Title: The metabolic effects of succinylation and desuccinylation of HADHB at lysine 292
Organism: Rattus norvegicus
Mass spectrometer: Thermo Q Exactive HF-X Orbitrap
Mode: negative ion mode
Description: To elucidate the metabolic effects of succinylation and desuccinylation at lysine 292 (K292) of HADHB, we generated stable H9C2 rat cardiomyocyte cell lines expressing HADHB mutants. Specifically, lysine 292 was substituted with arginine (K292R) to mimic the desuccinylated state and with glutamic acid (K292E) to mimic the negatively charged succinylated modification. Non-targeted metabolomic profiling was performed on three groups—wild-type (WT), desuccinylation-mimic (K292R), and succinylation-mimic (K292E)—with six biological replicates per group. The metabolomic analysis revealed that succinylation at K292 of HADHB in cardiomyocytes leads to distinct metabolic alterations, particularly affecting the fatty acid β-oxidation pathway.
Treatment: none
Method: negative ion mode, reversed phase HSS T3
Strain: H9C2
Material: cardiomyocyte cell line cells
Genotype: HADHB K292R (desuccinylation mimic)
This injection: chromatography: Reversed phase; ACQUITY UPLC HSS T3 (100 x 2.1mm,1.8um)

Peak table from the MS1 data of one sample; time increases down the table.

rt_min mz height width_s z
4.92 139.0389 5.8e5 4 -
4.92 212.9100 5.5e5 51 -
4.92 229.0498 5.1e5 7 -
4.93 147.0439 3.5e6 4 -
4.93 351.1117 8.0e5 10 -
4.93 140.0106 7.6e5 22 -
4.93 274.2016 5.5e5 3 -
4.93 112.0392 5.1e5 16 -
4.93 339.1442 4.7e5 6 -
4.93 170.0445 4.4e5 23 -
4.94 556.2303 2.9e6 4 -
4.94 160.8413 9.1e5 44 -
4.94 127.0136 5.3e5 34 -
4.95 283.1367 1.3e6 4 -
4.95 558.2292 1.3e6 8 -
4.95 308.1632 7.6e5 3 -
4.95 125.0595 6.8e5 10 -
4.95 231.9784 4.8e5 17 -
4.95 345.2275 4.7e5 5 -
4.97 134.8641 1.3e6 75 -
4.97 178.0863 1.2e6 7 -
4.97 338.0475 5.4e5 13 -
4.97 241.1077 4.8e5 19 -
4.97 260.9750 4.3e5 13 -
4.97 136.0335 4.2e5 33 -
4.97 112.9891 4.0e5 14 -
4.98 227.2007 1.6e6 104 -
4.98 167.0704 1.4e6 6 -
4.98 271.9393 4.5e5 6 -
4.98 273.4743 4.1e5 5 -
4.98 283.4541 4.1e5 3 -
4.99 544.1772 9.6e5 5 -
4.99 616.2929 8.1e5 7 -
4.99 198.9310 4.7e5 13 -
4.99 254.9587 4.3e5 31 -
4.99 80.9643 4.0e5 6 -
5.00 155.0009 2.4e6 104 -
5.00 294.4803 1.0e6 58 -
5.00 223.0185 1.0e6 28 -
5.00 334.5750 7.5e5 8 -
5.00 231.1235 6.9e5 7 -
5.00 200.1368 6.8e5 4 -
5.00 359.1654 5.6e5 6 -
5.00 180.0659 4.1e5 20 -
5.00 382.5501 4.1e5 7 -
5.02 125.0961 5.8e6 5 1
5.02 156.9900 2.0e6 104 -
5.02 243.1235 8.7e5 10 -
5.02 478.1685 7.8e5 10 -
5.02 251.0908 4.8e5 5 -
5.02 559.2342 4.0e5 8 -
5.03 211.0963 1.4e6 9 -
5.03 167.1067 5.5e5 11 -
5.03 184.0609 5.3e5 57 -
5.04 269.0883 1.7e6 11 -
5.04 209.0663 4.4e5 19 -
5.04 529.9419 4.4e5 9 -
5.05 158.0603 1.2e6 17 -
5.05 117.0546 1.2e6 75 -
5.05 163.0917 1.1e6 21 -
5.05 586.2408 6.6e5 4 -
5.05 257.0584 6.0e5 4 -
5.05 96.9757 5.6e5 9 -
5.07 232.9747 2.8e6 96 -
5.07 127.0756 2.1e6 6 -
5.07 160.0517 1.4e6 4 -
5.07 279.1217 1.1e6 9 -
5.07 148.0154 9.0e5 4 -
5.07 151.0506 8.7e5 5 -
5.07 261.0260 4.3e5 8 -
5.08 217.0023 3.9e6 102 -
5.08 227.1289 3.4e6 6 -
5.08 195.1016 3.2e6 5 -
5.08 377.0362 1.3e6 8 -
5.08 192.9445 1.3e6 7 -
5.08 237.1111 1.1e6 4 -
5.08 262.1707 1.0e6 3 -
5.08 600.3258 7.1e5 14 -
5.08 191.0709 5.9e5 14 -
5.08 153.1272 5.1e5 5 -
5.08 299.0058 5.0e5 24 -
5.09 181.9732 5.7e6 5 1
5.09 287.1507 8.7e5 6 -
5.09 134.0057 8.5e5 7 -
5.09 263.8765 5.4e5 4 -
5.09 132.0293 4.3e5 20 -
5.09 558.9007 4.1e5 12 -
5.10 301.0694 2.9e6 7 1
5.10 164.0169 2.0e6 4 -
5.10 386.2109 1.9e6 5 -
5.10 212.9272 8.3e5 76 -
5.10 524.2975 8.2e5 13 -
5.10 261.9611 4.9e5 33 -
5.10 285.1704 4.8e5 14 -
5.10 126.0652 4.3e5 5 -
5.12 306.0769 2.6e6 28 1
5.12 502.1129 2.5e6 4 1
5.12 154.9895 2.4e6 4 -
5.12 702.2468 9.5e5 5 -
5.12 348.1445 9.1e5 5 -
